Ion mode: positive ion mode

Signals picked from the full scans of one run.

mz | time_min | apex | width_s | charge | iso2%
376.147 | 3.10 | 1.6e1 | 3 | - | -
460.208 | 3.10 | 1.3e1 | 4 | - | -
128.953 | 3.12 | 3.6e1 | 5 | - | -
280.119 | 3.12 | 2.7e1 | 3 | - | -
758.128 | 3.12 | 2.0e1 | 3 | - | -
116.075 | 3.12 | 2.0e1 | 7 | - | -
701.094 | 3.15 | 4.2e1 | 2 | - | -
223.100 | 3.18 | 3.7e1 | 3 | - | -
531.235 | 3.18 | 1.5e1 | 6 | - | -
130.067 | 3.19 | 1.9e1 | 3 | - | -
146.061 | 3.20 | 6.7e1 | 2 | 1 | -
190.075 | 3.20 | 3.8e1 | 3 | - | -
209.086 | 3.20 | 2.0e1 | 5 | - | -
274.169 | 3.21 | 1.4e1 | 3 | - | -
207.061 | 3.22 | 3.7e1 | 4 | - | -
308.161 | 3.22 | 3.4e1 | 4 | - | -
442.989 | 3.22 | 3.1e1 | 4 | - | -
304.173 | 3.22 | 2.3e1 | 2 | - | -
166.084 | 3.24 | 2.8e1 | 5 | - | -
113.967 | 3.26 | 6.0e1 | 52 | - | -
338.072 | 3.30 | 5.6e1 | 3 | - | -
295.104 | 3.31 | 4.8e1 | 3 | - | -
158.005 | 3.31 | 3.6e1 | 8 | - | -
277.108 | 3.31 | 7.4e1 | 4 | - | -
102.013 | 3.32 | 1.5e1 | 6 | - | -
114.973 | 3.33 | 1.3e1 | 3 | - | -
265.143 | 3.34 | 5.8e1 | 4 | - | -
354.146 | 3.35 | 1.2e1 | 3 | - | -
279.127 | 3.36 | 2.1e1 | 3 | - | -
405.191 | 3.37 | 2.1e1 | 3 | - | -
600.123 | 3.37 | 2.0e1 | 4 | - | -
114.094 | 3.38 | 1.5e1 | 3 | - | -
599.115 | 3.40 | 4.1e1 | 4 | - | -
259.101 | 3.42 | 1.4e1 | 5 | - | -
158.002 | 3.42 | 3.8e1 | 23 | - | -
418.179 | 3.42 | 2.5e1 | 3 | 1 | -
193.083 | 3.43 | 2.8e1 | 2 | - | -
147.047 | 3.43 | 2.2e1 | 5 | - | -
112.962 | 3.43 | 1.2e1 | 5 | - | -
102.017 | 3.44 | 1.4e1 | 7 | - | -
321.139 | 3.45 | 1.4e1 | 2 | - | -
197.075 | 3.47 | 2.7e1 | 3 | - | -
613.098 | 3.48 | 1.7e1 | 6 | - | -
128.954 | 3.48 | 4.1e1 | 20 | - | -
374.209 | 3.49 | 3.9e1 | 4 | - | -
474.231 | 3.49 | 1.8e1 | 6 | - | -
612.113 | 3.51 | 3.1e1 | 2 | - | -
300.172 | 3.52 | 1.6e1 | 5 | - | -
111.987 | 3.52 | 1.4e1 | 13 | - | -
341.126 | 3.53 | 1.9e1 | 5 | - | -
457.082 | 3.54 | 5.5e1 | 3 | - | -
117.094 | 3.55 | 6.5e1 | 2 | - | -
263.124 | 3.55 | 2.2e1 | 3 | - | -
114.972 | 3.56 | 1.2e1 | 19 | - | -
293.106 | 3.58 | 1.6e1 | 3 | - | -
295.116 | 3.59 | 7.2e1 | 4 | - | -
245.177 | 3.59 | 4.6e1 | 3 | - | -
724.011 | 3.59 | 1.3e1 | 4 | - | -
603.076 | 3.60 | 5.0e1 | 4 | - | -
690.998 | 3.60 | 2.3e1 | 4 | - | -
579.074 | 3.61 | 5.4e1 | 5 | - | -
681.013 | 3.61 | 2.1e1 | 3 | - | -
186.952 | 3.61 | 2.0e1 | 3 | - | -
627.048 | 3.62 | 1.3e1 | 4 | - | -
130.162 | 3.63 | 2.6e1 | 3 | - | -
437.156 | 3.63 | 2.4e1 | 6 | - | -
178.062 | 3.64 | 2.4e1 | 4 | - | -
391.073 | 3.64 | 1.9e1 | 4 | - | -
449.076 | 3.66 | 5.2e1 | 3 | - | -
467.088 | 3.67 | 5.6e1 | 2 | - | -
452.144 | 3.68 | 4.2e1 | 3 | - | -
147.047 | 3.69 | 4.3e1 | 3 | - | -
111.021 | 3.70 | 2.5e1 | 8 | - | -
186.955 | 3.72 | 2.6e1 | 10 | - | -
141.962 | 3.73 | 3.0e1 | 8 | - | -
111.023 | 3.73 | 2.4e1 | 40 | - | -
102.018 | 3.73 | 1.6e1 | 12 | - | -
154.980 | 3.75 | 1.2e1 | 5 | - | -
128.954 | 3.76 | 4.0e1 | 10 | - | -
245.180 | 3.77 | 6.8e1 | 3 | - | -
680.015 | 3.78 | 6.3e1 | 4 | - | -
619.064 | 3.79 | 3.8e1 | 3 | - | -
1186.157 | 3.79 | 1.9e1 | 3 | - | -
263.135 | 3.79 | 1.7e1 | 4 | - | -
1765.239 | 3.79 | 1.2e1 | 5 | - | -
603.081 | 3.80 | 7.6e1 | 8 | - | -
607.558 | 3.80 | 6.3e1 | 5 | - | -
681.024 | 3.80 | 5.2e1 | 5 | - | -
581.682 | 3.80 | 5.2e1 | 4 | - | -
1795.189 | 3.80 | 3.8e1 | 5 | - | -
1794.139 | 3.80 | 2.7e1 | 3 | - | -
604.074 | 3.80 | 2.6e1 | 4 | - | -
675.046 | 3.81 | 2.5e1 | 4 | - | -
339.031 | 3.81 | 2.0e1 | 3 | - | -
598.082 | 3.84 | 1.2e1 | 4 | - | -
634.005 | 3.85 | 5.1e1 | 5 | - | -
619.048 | 3.85 | 3.0e1 | 4 | - | -
474.229 | 3.85 | 1.7e1 | 4 | - | -
351.150 | 3.86 | 1.2e1 | 3 | - | -
1162.190 | 3.86 | 6.5e1 | 4 | - | -
